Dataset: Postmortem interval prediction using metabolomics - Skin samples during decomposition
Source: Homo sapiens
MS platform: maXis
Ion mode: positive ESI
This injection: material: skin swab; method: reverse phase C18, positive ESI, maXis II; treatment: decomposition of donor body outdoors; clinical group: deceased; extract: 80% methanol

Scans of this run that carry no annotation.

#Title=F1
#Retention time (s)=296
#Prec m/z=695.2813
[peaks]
{165.132, 109}
{166.079, 256}
{173.095, 100}
{175.088, 124}
{177.117, 118}
{211.068, 109}
{229.127, 120}
{267.157, 104}
{285.121, 127}
{310.196, 143}
{337.103, 138}
{351.205, 254}
{365.045, 108}
{365.129, 276}
{379.124, 104}
{381.192, 118}
{381.220, 136}
{386.192, 142}
{389.090, 133}
{397.213, 102}
{415.247, 122}
{455.219, 145}
{538.290, 111}
{575.186, 102}
{575.242, 172}
{635.239, 176}
{693.330, 117}
{695.286, 1000}
//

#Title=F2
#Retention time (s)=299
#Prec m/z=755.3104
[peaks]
{155.071, 86}
{169.094, 91}
{195.114, 88}
{199.113, 129}
{217.087, 88}
{227.176, 100}
{239.111, 114}
{249.088, 102}
{252.125, 110}
{254.142, 88}
{262.184, 110}
{295.089, 119}
{321.081, 103}
{355.158, 146}
{389.242, 88}
{395.199, 103}
{405.185, 141}
{426.299, 93}
{437.242, 96}
{469.197, 105}
{512.263, 91}
{596.389, 100}
{635.271, 225}
{695.249, 306}
{695.294, 212}
{753.258, 131}
{753.303, 133}
{755.308, 1000}
//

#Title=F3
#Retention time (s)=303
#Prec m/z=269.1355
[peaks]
{95.050, 142}
{97.107, 126}
{120.098, 35}
{136.938, 40}
{151.116, 67}
{176.118, 142}
{194.077, 109}
{195.127, 98}
{207.170, 133}
{211.098, 129}
{221.010, 117}
{229.218, 151}
{231.917, 42}
{249.176, 111}
{250.097, 122}
{251.165, 237}
{253.182, 95}
{253.229, 82}
{259.142, 153}
{267.044, 109}
{267.125, 146}
{267.166, 102}
{269.137, 1000}
//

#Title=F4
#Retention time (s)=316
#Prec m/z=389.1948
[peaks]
{93.075, 47}
{128.070, 48}
{149.062, 33}
{154.919, 39}
{154.935, 36}
{172.936, 28}
{180.124, 31}
{190.926, 26}
{190.958, 40}
{191.138, 38}
{216.145, 32}
{222.148, 28}
{233.060, 48}
{233.083, 47}
{262.074, 30}
{288.208, 32}
{290.209, 43}
{294.245, 48}
{341.133, 122}
{345.111, 28}
{349.876, 31}
{359.136, 43}
{366.129, 31}
{367.146, 32}
{370.319, 31}
{371.227, 29}
{387.236, 63}
{389.195, 1000}
//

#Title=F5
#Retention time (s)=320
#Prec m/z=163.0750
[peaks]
{105.032, 460}
{126.159, 30}
{163.072, 1000}
//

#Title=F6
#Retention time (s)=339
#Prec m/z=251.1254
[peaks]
{95.079, 220}
{97.100, 192}
{109.101, 284}
{119.094, 156}
{165.130, 184}
{193.176, 138}
{233.191, 184}
{235.195, 128}
{239.035, 67}
{251.124, 1000}
//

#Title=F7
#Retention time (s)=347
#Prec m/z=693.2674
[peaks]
{105.073, 79}
{133.086, 81}
{151.128, 67}
{170.107, 77}
{179.049, 82}
{192.119, 70}
{214.176, 65}
{265.152, 72}
{285.151, 83}
{305.104, 69}
{323.157, 64}
{334.204, 69}
{337.105, 173}
{338.092, 73}
{342.168, 106}
{351.118, 584}
{352.094, 69}
{352.122, 82}
{365.134, 1000}
{366.135, 201}
{367.069, 83}
{377.254, 64}
{379.161, 77}
{381.214, 69}
{381.274, 95}
{623.278, 64}
{661.384, 68}
{691.368, 137}
//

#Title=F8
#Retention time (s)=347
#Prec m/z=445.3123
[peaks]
{107.084, 219}
{123.058, 163}
{132.099, 268}
{160.121, 163}
{188.127, 157}
{205.113, 283}
{213.118, 163}
{213.145, 149}
{215.025, 143}
{232.081, 128}
{233.064, 175}
{233.079, 242}
{234.086, 227}
{259.165, 134}
{265.171, 143}
{282.198, 155}
{282.266, 181}
{299.236, 149}
{303.139, 152}
{315.096, 149}
{319.191, 146}
{343.164, 146}
{345.157, 157}
{385.311, 163}
{407.329, 198}
{427.319, 149}
{428.383, 149}
{445.311, 1000}
//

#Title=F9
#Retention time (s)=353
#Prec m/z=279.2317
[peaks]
{81.065, 190}
{95.085, 1000}
{105.064, 268}
{109.091, 134}
{121.066, 216}
{123.120, 572}
{159.115, 197}
{161.098, 149}
{166.128, 186}
{178.123, 193}
{179.138, 387}
{182.190, 67}
{183.134, 197}
{191.087, 115}
{193.137, 141}
{195.148, 197}
{209.115, 152}
{209.163, 216}
{243.214, 182}
{260.105, 242}
{260.202, 41}
{261.211, 186}
{263.216, 149}
//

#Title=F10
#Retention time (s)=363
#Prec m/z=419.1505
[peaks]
{124.039, 161}
{139.118, 116}
{149.055, 1000}
{152.065, 158}
{163.074, 291}
{201.121, 147}
{209.055, 294}
{253.035, 164}
{253.081, 658}
{254.106, 267}
{261.105, 127}
{261.247, 127}
{261.265, 158}
{280.230, 137}
{281.080, 151}
{285.071, 171}
{304.179, 147}
{313.219, 127}
{321.236, 178}
{351.168, 134}
{352.191, 106}
{353.271, 130}
{355.093, 188}
{403.287, 137}
{416.280, 120}
{417.156, 164}
{417.220, 459}
{417.294, 370}
//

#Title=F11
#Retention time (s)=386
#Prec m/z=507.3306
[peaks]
{87.039, 32}
{98.963, 30}
{125.076, 30}
{125.132, 31}
{127.113, 45}
{127.150, 33}
{133.084, 47}
{142.937, 29}
{149.061, 84}
{150.063, 29}
{171.059, 40}
{173.087, 29}
{177.118, 67}
{184.099, 31}
{200.159, 34}
{215.093, 34}
{221.132, 50}
{233.032, 28}
{302.230, 29}
{315.283, 30}
{327.212, 34}
{328.211, 29}
{377.216, 39}
{413.084, 34}
{504.308, 57}
{505.304, 60}
{505.345, 37}
{507.323, 1000}
//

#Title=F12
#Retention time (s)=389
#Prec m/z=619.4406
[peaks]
{89.064, 11}
{90.056, 10}
{117.091, 9}
{124.083, 10}
{133.089, 9}
{177.112, 9}
{195.118, 9}
{210.108, 9}
{222.139, 10}
{240.153, 9}
{247.176, 10}
{271.103, 10}
{291.194, 9}
{319.224, 51}
{320.228, 53}
{321.224, 11}
{337.111, 16}
{359.179, 10}
{379.144, 17}
{411.234, 9}
{591.371, 11}
{599.478, 9}
{601.330, 9}
{616.443, 12}
{617.283, 14}
{617.323, 22}
{617.415, 115}
{619.439, 1000}
//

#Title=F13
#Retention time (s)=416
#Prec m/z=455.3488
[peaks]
{111.118, 448}
{118.085, 551}
{133.096, 383}
{143.071, 523}
{157.109, 467}
{163.119, 430}
{167.113, 383}
{197.134, 430}
{205.209, 617}
{207.064, 551}
{207.141, 402}
{207.174, 719}
{215.149, 476}
{246.193, 542}
{283.198, 448}
{294.261, 514}
{329.218, 476}
{330.015, 392}
{340.288, 691}
{358.301, 505}
{413.251, 542}
{415.343, 411}
{436.328, 402}
{436.350, 411}
{439.362, 458}
{452.202, 420}
{453.268, 1000}
{453.315, 813}
//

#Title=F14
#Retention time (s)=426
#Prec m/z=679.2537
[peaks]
{337.105, 491}
{338.104, 74}
{339.103, 28}
{365.132, 1000}
{366.140, 238}
{367.148, 37}
{677.426, 47}
{677.484, 165}
//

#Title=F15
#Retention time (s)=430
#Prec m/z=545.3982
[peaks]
{125.096, 61}
{133.107, 54}
{153.085, 53}
{185.129, 59}
{207.140, 73}
{211.056, 54}
{215.062, 70}
{227.084, 65}
{233.078, 175}
{245.186, 82}
{255.158, 50}
{259.127, 53}
{297.249, 59}
{309.193, 60}
{313.215, 89}
{335.176, 54}
{337.021, 116}
{337.055, 78}
{337.101, 540}
{428.276, 89}
{463.298, 48}
{473.289, 65}
{493.325, 55}
{503.355, 63}
{518.202, 48}
{529.294, 61}
{543.380, 63}
{545.405, 1000}
//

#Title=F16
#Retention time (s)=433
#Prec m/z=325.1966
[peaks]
{133.091, 32}
{154.135, 14}
{156.948, 20}
{177.172, 21}
{190.145, 12}
{211.174, 34}
{211.249, 25}
{213.060, 19}
{249.133, 36}
{253.207, 22}
{273.261, 21}
{289.254, 24}
{290.107, 26}
{291.253, 27}
{307.279, 39}
{309.258, 27}
{309.281, 33}
{323.062, 49}
{323.175, 34}
{323.275, 29}
{325.197, 1000}
//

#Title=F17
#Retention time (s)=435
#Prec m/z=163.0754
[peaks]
{105.034, 535}
{163.074, 1000}
//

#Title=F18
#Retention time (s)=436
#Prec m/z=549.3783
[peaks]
{133.083, 37}
{139.887, 26}
{148.122, 36}
{177.121, 22}
{191.069, 26}
{193.092, 23}
{196.098, 23}
{223.082, 23}
{223.120, 28}
{233.075, 59}
{235.061, 24}
{243.114, 32}
{251.115, 25}
{271.206, 24}
{277.222, 25}
{287.157, 23}
{319.241, 37}
{337.103, 380}
{338.076, 52}
{338.107, 46}
{338.215, 24}
{494.398, 33}
{514.355, 24}
{546.363, 30}
{546.399, 40}
{547.292, 49}
{547.357, 62}
{549.374, 1000}
//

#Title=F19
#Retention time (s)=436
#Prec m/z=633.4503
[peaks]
{159.107, 47}
{181.078, 48}
{188.075, 45}
{195.175, 39}
{215.165, 45}
{239.182, 57}
{243.129, 36}
{248.098, 42}
{259.065, 39}
{273.147, 36}
{279.061, 47}
{281.183, 38}
{291.163, 36}
{295.213, 58}
{307.241, 45}
{315.247, 36}
{317.163, 44}
{319.123, 35}
{337.099, 105}
{347.220, 39}
{365.094, 47}
{586.990, 36}
{597.386, 35}
{599.383, 38}
{630.438, 47}
{631.347, 105}
{631.431, 125}
{633.456, 1000}
//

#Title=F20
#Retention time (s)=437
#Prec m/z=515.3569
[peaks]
{97.064, 42}
{109.101, 57}
{159.120, 41}
{164.101, 54}
{169.085, 41}
{171.101, 48}
{198.003, 37}
{209.128, 60}
{233.054, 40}
{261.091, 48}
{261.106, 49}
{261.153, 47}
{267.148, 48}
{287.116, 38}
{339.160, 46}
{342.162, 63}
{361.216, 51}
{413.230, 39}
{415.271, 40}
{421.325, 54}
{453.215, 41}
{470.284, 41}
{474.316, 41}
{498.397, 90}
{499.354, 45}
{513.154, 38}
{513.362, 236}
{515.360, 1000}
//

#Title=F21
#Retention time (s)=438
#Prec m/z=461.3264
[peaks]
{99.084, 47}
{107.087, 50}
{111.083, 49}
{141.164, 62}
{164.078, 43}
{175.122, 64}
{183.027, 47}
{191.072, 60}
{207.175, 64}
{215.187, 39}
{217.119, 35}
{239.126, 55}
{249.223, 37}
{272.240, 37}
{285.205, 41}
{292.266, 36}
{301.226, 39}
{302.243, 41}
{423.329, 36}
{423.360, 83}
{424.361, 72}
{427.339, 37}
{440.357, 45}
{441.383, 44}
{443.256, 38}
{443.319, 37}
{458.352, 60}
{461.321, 1000}
//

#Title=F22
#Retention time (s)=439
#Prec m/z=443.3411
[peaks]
{132.099, 470}
{149.048, 487}
{149.101, 419}
{161.144, 624}
{163.154, 752}
{173.116, 615}
{191.180, 461}
{201.161, 598}
{203.185, 496}
{221.223, 496}
{230.202, 385}
{233.064, 367}
{235.076, 444}
{256.040, 504}
{273.158, 402}
{283.204, 538}
{287.249, 402}
{289.177, 376}
{360.298, 419}
{390.184, 487}
{400.098, 427}
{409.377, 376}
{411.251, 376}
{423.348, 470}
{427.182, 504}
{427.335, 607}
{427.360, 889}
{441.340, 1000}
//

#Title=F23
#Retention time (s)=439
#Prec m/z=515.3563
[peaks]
{99.031, 77}
{101.059, 92}
{105.040, 94}
{153.042, 102}
{163.075, 128}
{173.138, 86}
{206.114, 94}
{233.078, 116}
{236.128, 67}
{260.154, 75}
{263.089, 80}
{269.061, 102}
{301.236, 81}
{355.223, 75}
{379.310, 83}
{398.174, 75}
{409.311, 67}
{426.348, 77}
{434.188, 94}
{469.294, 74}
{477.337, 81}
{495.360, 78}
{512.293, 114}
{512.380, 75}
{513.265, 100}
{513.310, 191}
{513.380, 225}
{515.353, 1000}
//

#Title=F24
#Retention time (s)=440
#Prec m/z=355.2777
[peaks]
{81.060, 107}
{99.062, 100}
{115.081, 109}
{116.072, 128}
{121.079, 111}
{135.122, 100}
{161.124, 91}
{167.146, 98}
{191.147, 83}
{209.112, 83}
{225.048, 85}
{247.199, 161}
{247.244, 351}
{248.240, 135}
{265.251, 1000}
{266.257, 124}
{283.199, 91}
{283.242, 181}
{295.292, 81}
{296.047, 87}
{313.283, 146}
{321.168, 128}
{331.286, 168}
{333.294, 104}
{335.201, 98}
{339.252, 181}
{339.288, 396}
{353.206, 107}
//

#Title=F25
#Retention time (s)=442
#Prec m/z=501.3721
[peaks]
{112.027, 72}
{121.912, 62}
{149.026, 79}
{174.978, 72}
{181.122, 69}
{211.137, 68}
{245.086, 58}
{245.146, 58}
{262.086, 86}
{279.117, 101}
{293.163, 78}
{298.169, 102}
{299.056, 55}
{301.109, 86}
{325.271, 137}
{336.234, 62}
{342.158, 53}
{368.209, 57}
{380.269, 55}
{418.345, 58}
{427.264, 73}
{463.308, 80}
{463.391, 76}
{483.316, 94}
{498.282, 54}
{499.269, 79}
{499.345, 310}
{501.372, 1000}
//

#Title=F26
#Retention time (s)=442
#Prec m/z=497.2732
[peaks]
{99.071, 230}
{123.073, 230}
{159.114, 324}
{173.126, 469}
{181.154, 235}
{184.102, 305}
{237.204, 324}
{243.132, 249}
{245.130, 239}
{248.224, 328}
{265.254, 427}
{277.176, 277}
{295.142, 277}
{295.225, 333}
{329.097, 268}
{363.308, 249}
{365.193, 352}
{371.234, 249}
{382.266, 343}
{398.332, 282}
{407.287, 235}
{413.352, 343}
{429.224, 235}
{479.321, 258}
{487.313, 427}
{494.334, 347}
{494.988, 310}
{495.256, 1000}
//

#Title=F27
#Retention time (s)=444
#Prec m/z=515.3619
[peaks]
{99.077, 86}
{175.110, 110}
{189.098, 72}
{189.126, 91}
{205.031, 81}
{233.091, 88}
{263.161, 116}
{281.069, 96}
{281.119, 81}
{285.178, 130}
{308.107, 85}
{313.276, 81}
{322.993, 80}
{325.208, 75}
{341.166, 105}
{361.988, 74}
{371.247, 96}
{397.258, 77}
{399.266, 86}
{437.213, 89}
{457.274, 88}
{469.313, 77}
{480.372, 113}
{512.350, 96}
{513.212, 89}
{513.268, 102}
{513.369, 270}
{515.357, 1000}
//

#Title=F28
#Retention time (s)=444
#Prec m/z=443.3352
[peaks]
{97.091, 74}
{100.069, 72}
{133.093, 78}
{159.120, 76}
{161.092, 62}
{185.093, 66}
{185.132, 81}
{187.094, 65}
{191.108, 70}
{201.151, 76}
{205.120, 63}
{233.082, 135}
{244.135, 72}
{259.030, 60}
{259.209, 62}
{261.112, 77}
{261.142, 95}
{281.954, 65}
{285.206, 65}
{289.190, 99}
{313.248, 71}
{348.246, 62}
{385.347, 77}
{389.169, 73}
{427.349, 110}
{441.317, 150}
{441.361, 76}
{443.336, 1000}
//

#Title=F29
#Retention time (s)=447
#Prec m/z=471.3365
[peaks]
{93.058, 343}
{139.154, 338}
{161.058, 197}
{171.136, 253}
{173.094, 359}
{176.120, 364}
{179.110, 172}
{203.019, 273}
{227.077, 237}
{261.111, 571}
{275.055, 263}
{291.195, 318}
{297.066, 459}
{297.293, 192}
{304.180, 318}
{307.272, 263}
{311.268, 424}
{327.302, 313}
{368.362, 172}
{369.358, 172}
{397.282, 237}
{431.385, 227}
{450.302, 222}
{452.076, 374}
{453.271, 172}
{454.356, 222}
{469.318, 1000}
{469.358, 586}
//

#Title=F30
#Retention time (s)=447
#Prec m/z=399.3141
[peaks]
{133.098, 983}
{163.150, 807}
{183.097, 333}
{188.140, 895}
{213.152, 597}
{241.202, 1000}
{270.070, 509}
{271.093, 597}
{309.215, 702}
{324.245, 789}
{328.184, 316}
{341.296, 983}
{361.279, 930}
{383.337, 1000}
//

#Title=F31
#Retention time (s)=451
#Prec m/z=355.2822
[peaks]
{78.872, 39}
{97.083, 127}
{121.103, 118}
{123.943, 39}
{133.087, 79}
{147.110, 94}
{160.072, 94}
{164.111, 101}
{193.046, 39}
{219.079, 92}
{245.236, 143}
{264.943, 39}
{287.060, 75}
{313.296, 151}
{316.207, 96}
{325.293, 86}
{331.264, 169}
{331.309, 360}
{332.302, 195}
{332.888, 39}
{332.961, 24}
{333.306, 88}
{349.313, 158}
{353.254, 118}
{355.280, 1000}
//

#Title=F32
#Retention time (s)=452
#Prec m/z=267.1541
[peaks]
{107.086, 132}
{135.122, 137}
{163.129, 160}
{181.162, 95}
{209.106, 90}
{249.222, 107}
{250.142, 137}
{251.257, 75}
{265.120, 172}
{267.153, 1000}
//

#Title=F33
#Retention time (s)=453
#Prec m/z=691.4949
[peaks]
{98.978, 40}
{161.133, 48}
{175.144, 48}
{201.145, 59}
{227.121, 40}
{233.016, 41}
{243.209, 40}
{267.111, 39}
{271.111, 46}
{337.105, 64}
{347.080, 63}
{378.316, 40}
{398.381, 49}
{404.097, 39}
{413.308, 40}
{439.313, 46}
{451.206, 53}
{506.263, 48}
{543.074, 44}
{547.334, 54}
{587.301, 47}
{675.458, 68}
{688.400, 47}
{688.471, 57}
{688.501, 57}
{689.370, 174}
{689.440, 52}
{691.491, 1000}
//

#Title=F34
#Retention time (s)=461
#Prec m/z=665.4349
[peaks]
{119.053, 88}
{166.131, 126}
{169.126, 118}
{175.133, 171}
{197.125, 88}
{211.098, 86}
{239.034, 118}
{240.124, 88}
{244.187, 102}
{245.070, 90}
{262.127, 114}
{265.158, 86}
{275.117, 86}
{279.076, 100}
{323.093, 97}
{357.222, 107}
{357.267, 166}
{365.139, 362}
{393.204, 107}
{393.342, 92}
{396.320, 128}
{437.222, 161}
{552.323, 100}
{645.519, 116}
{646.523, 112}
{663.271, 92}
{663.463, 1000}
{665.427, 943}
//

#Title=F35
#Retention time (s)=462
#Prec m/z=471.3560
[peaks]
{105.074, 563}
{121.106, 573}
{133.101, 534}
{161.130, 855}
{172.163, 602}
{175.116, 660}
{201.163, 612}
{219.137, 689}
{228.142, 563}
{245.195, 456}
{257.192, 476}
{261.118, 650}
{290.181, 563}
{324.289, 485}
{357.229, 621}
{390.314, 709}
{425.314, 689}
{425.347, 864}
{426.337, 553}
{427.369, 640}
{431.343, 505}
{433.296, 466}
{435.322, 563}
{453.266, 912}
{453.310, 1000}
{453.345, 699}
{455.278, 796}
{468.750, 534}
//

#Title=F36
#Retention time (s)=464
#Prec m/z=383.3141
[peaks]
{97.101, 57}
{107.059, 58}
{125.060, 47}
{169.023, 68}
{188.140, 71}
{204.980, 40}
{206.027, 53}
{206.087, 65}
{217.049, 53}
{223.096, 73}
{226.023, 84}
{226.070, 63}
{239.205, 48}
{253.160, 51}
{291.216, 46}
{294.835, 46}
{312.107, 71}
{325.297, 60}
{338.365, 70}
{340.047, 44}
{340.316, 64}
{341.171, 117}
{345.179, 81}
{359.188, 164}
{364.331, 57}
{366.372, 54}
{367.306, 46}
{383.311, 1000}
//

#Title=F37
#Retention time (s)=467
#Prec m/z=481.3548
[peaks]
{97.104, 42}
{121.067, 78}
{133.091, 77}
{153.093, 39}
{155.039, 55}
{165.114, 66}
{168.128, 55}
{175.084, 35}
{180.991, 62}
{215.132, 53}
{233.140, 42}
{237.048, 53}
{299.201, 36}
{349.197, 33}
{349.299, 47}
{358.240, 42}
{361.205, 41}
{401.344, 49}
{445.329, 39}
{447.228, 35}
{463.241, 36}
{464.297, 35}
{465.382, 106}
{466.367, 43}
{467.930, 49}
{479.293, 83}
{479.346, 207}
{481.353, 1000}
//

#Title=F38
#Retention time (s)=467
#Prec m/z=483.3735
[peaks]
{93.071, 46}
{95.074, 39}
{123.988, 63}
{125.095, 51}
{126.105, 53}
{137.133, 45}
{141.087, 60}
{172.103, 65}
{189.112, 96}
{227.138, 47}
{239.158, 46}
{241.041, 45}
{249.151, 46}
{257.203, 43}
{265.258, 65}
{270.226, 51}
{272.191, 46}
{305.242, 39}
{331.701, 51}
{344.720, 59}
{351.193, 47}
{424.317, 54}
{445.119, 42}
{466.366, 68}
{474.827, 46}
{481.353, 509}
{481.439, 46}
{483.380, 1000}
//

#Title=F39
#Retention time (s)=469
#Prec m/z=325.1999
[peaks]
{95.067, 333}
{97.097, 113}
{99.115, 305}
{129.126, 482}
{141.170, 425}
{149.114, 482}
{153.136, 348}
{167.149, 291}
{181.198, 418}
{185.155, 383}
{195.168, 418}
{199.209, 390}
{213.183, 319}
{233.039, 369}
{247.217, 276}
{252.068, 156}
{265.238, 1000}
{271.155, 482}
{283.262, 298}
{293.875, 128}
{309.334, 284}
{312.035, 163}
{323.182, 177}
//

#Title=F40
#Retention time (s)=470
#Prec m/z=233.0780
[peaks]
{174.118, 563}
{179.077, 1000}
//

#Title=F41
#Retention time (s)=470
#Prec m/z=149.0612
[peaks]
{105.033, 291}
{122.098, 151}
{149.063, 1000}
//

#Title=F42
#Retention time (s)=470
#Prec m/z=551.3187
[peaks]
{89.064, 131}
{154.111, 119}
{207.100, 139}
{215.181, 107}
{219.197, 105}
{235.123, 85}
{261.131, 97}
{267.157, 190}
{283.265, 161}
{289.285, 121}
{293.207, 125}
{295.215, 87}
{298.348, 87}
{308.281, 151}
{309.238, 127}
{321.181, 77}
{337.277, 87}
{381.264, 105}
{452.223, 93}
{483.018, 97}
{487.350, 105}
{500.379, 103}
{548.321, 85}
{549.309, 216}
{549.373, 254}
{549.428, 181}
{549.487, 79}
{551.314, 1000}
//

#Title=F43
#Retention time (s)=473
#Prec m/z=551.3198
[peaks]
{89.045, 84}
{162.895, 88}
{167.105, 74}
{199.148, 65}
{234.082, 94}
{247.227, 88}
{251.169, 68}
{265.058, 82}
{337.105, 137}
{338.120, 118}
{339.125, 85}
{399.306, 68}
{421.249, 69}
{422.130, 88}
{433.209, 89}
{449.270, 80}
{450.254, 74}
{451.204, 64}
{451.281, 103}
{455.169, 66}
{495.250, 94}
{521.303, 86}
{548.348, 93}
{549.185, 65}
{549.312, 152}
{549.370, 320}
{549.438, 97}
{551.315, 1000}
//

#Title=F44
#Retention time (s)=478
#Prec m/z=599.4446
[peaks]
{117.073, 106}
{117.095, 122}
{125.098, 102}
{131.057, 115}
{133.074, 88}
{147.080, 85}
{149.142, 83}
{181.128, 90}
{189.121, 85}
{229.164, 79}
{239.169, 78}
{241.092, 101}
{268.088, 95}
{281.154, 83}
{284.165, 86}
{289.288, 97}
{297.120, 86}
{309.222, 130}
{367.217, 78}
{383.288, 99}
{443.332, 132}
{499.235, 79}
{550.408, 78}
{596.326, 83}
{597.281, 90}
{597.406, 268}
{597.456, 109}
{599.440, 1000}
//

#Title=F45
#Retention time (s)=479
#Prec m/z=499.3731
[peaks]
{97.105, 73}
{151.081, 95}
{169.123, 64}
{179.185, 38}
{194.108, 67}
{224.098, 62}
{251.148, 53}
{261.090, 47}
{297.712, 45}
{301.214, 56}
{327.193, 42}
{327.290, 47}
{329.210, 71}
{335.094, 39}
{341.200, 56}
{343.222, 43}
{347.218, 53}
{440.336, 37}
{442.209, 39}
{460.292, 50}
{461.320, 51}
{461.392, 39}
{462.332, 48}
{482.395, 38}
{483.281, 45}
{497.273, 38}
{497.376, 202}
{499.370, 1000}
//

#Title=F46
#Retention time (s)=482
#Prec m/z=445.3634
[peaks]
{95.088, 136}
{111.116, 163}
{123.117, 144}
{133.099, 171}
{167.037, 192}
{173.135, 176}
{176.152, 168}
{185.131, 205}
{189.107, 142}
{205.081, 134}
{210.103, 134}
{218.183, 184}
{220.164, 134}
{233.079, 131}
{240.997, 150}
{269.191, 152}
{285.259, 168}
{303.222, 147}
{369.286, 152}
{383.317, 155}
{409.294, 181}
{425.334, 420}
{426.309, 189}
{427.335, 173}
{429.384, 192}
{443.274, 241}
{443.339, 701}
{445.361, 1000}
//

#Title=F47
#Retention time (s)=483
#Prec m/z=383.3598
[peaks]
{121.095, 959}
{159.049, 630}
{161.089, 822}
{163.105, 370}
{171.873, 246}
{173.119, 534}
{187.151, 767}
{189.132, 794}
{189.166, 726}
{201.172, 740}
{207.181, 534}
{208.138, 246}
{208.871, 246}
{215.184, 767}
{219.200, 699}
{231.216, 616}
{243.203, 493}
{243.223, 822}
{247.233, 1000}
{261.328, 260}
{272.249, 493}
{287.275, 479}
{339.048, 479}
{363.329, 602}
{381.126, 397}
{381.222, 671}
{381.287, 452}
{381.316, 507}
//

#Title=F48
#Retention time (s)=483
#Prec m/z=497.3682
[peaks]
{109.094, 621}
{135.117, 709}
{143.023, 519}
{189.116, 861}
{195.054, 709}
{209.019, 683}
{226.152, 557}
{230.142, 886}
{232.143, 646}
{263.169, 532}
{265.167, 621}
{276.231, 494}
{312.233, 671}
{329.243, 506}
{346.175, 595}
{365.180, 519}
{381.283, 949}
{383.303, 570}
{423.253, 506}
{423.316, 494}
{433.383, 1000}
{439.316, 798}
{439.343, 519}
{458.247, 494}
{460.366, 1000}
{461.351, 608}
{477.376, 747}
{495.322, 621}
//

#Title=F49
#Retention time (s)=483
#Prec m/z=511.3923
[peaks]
{95.087, 83}
{99.077, 73}
{119.088, 119}
{123.104, 80}
{134.091, 74}
{161.128, 85}
{173.125, 123}
{175.146, 267}
{177.168, 91}
{185.128, 81}
{187.148, 107}
{189.160, 86}
{191.171, 75}
{201.165, 175}
{203.181, 221}
{204.193, 105}
{215.173, 173}
{227.190, 91}
{228.168, 75}
{234.157, 102}
{247.167, 116}
{261.187, 116}
{281.235, 106}
{419.329, 84}
{451.301, 112}
{451.359, 291}
{452.353, 157}
{511.397, 1000}
//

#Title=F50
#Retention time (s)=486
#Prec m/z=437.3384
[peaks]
{135.121, 49}
{161.096, 33}
{173.105, 26}
{185.141, 32}
{195.066, 26}
{196.130, 32}
{204.909, 28}
{205.143, 45}
{219.178, 27}
{233.080, 31}
{233.139, 30}
{235.146, 38}
{241.177, 24}
{253.192, 25}
{257.127, 27}
{257.224, 37}
{285.218, 25}
{289.176, 29}
{289.247, 25}
{293.224, 28}
{361.313, 28}
{404.313, 24}
{419.333, 28}
{420.345, 39}
{421.347, 27}
{435.253, 26}
{435.319, 47}
{437.343, 1000}
//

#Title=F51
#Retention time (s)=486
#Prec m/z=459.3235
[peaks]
{81.065, 38}
{93.074, 32}
{125.103, 42}
{150.099, 39}
{165.123, 40}
{169.113, 46}
{229.171, 56}
{231.207, 42}
{235.200, 43}
{269.222, 30}
{270.231, 43}
{277.217, 31}
{299.252, 41}
{299.825, 35}
{317.240, 36}
{318.286, 42}
{329.101, 43}
{343.253, 46}
{367.325, 44}
{423.325, 36}
{423.366, 48}
{425.296, 37}
{438.315, 31}
{445.386, 34}
{457.185, 36}
{457.310, 52}
{457.349, 110}
{459.319, 1000}
//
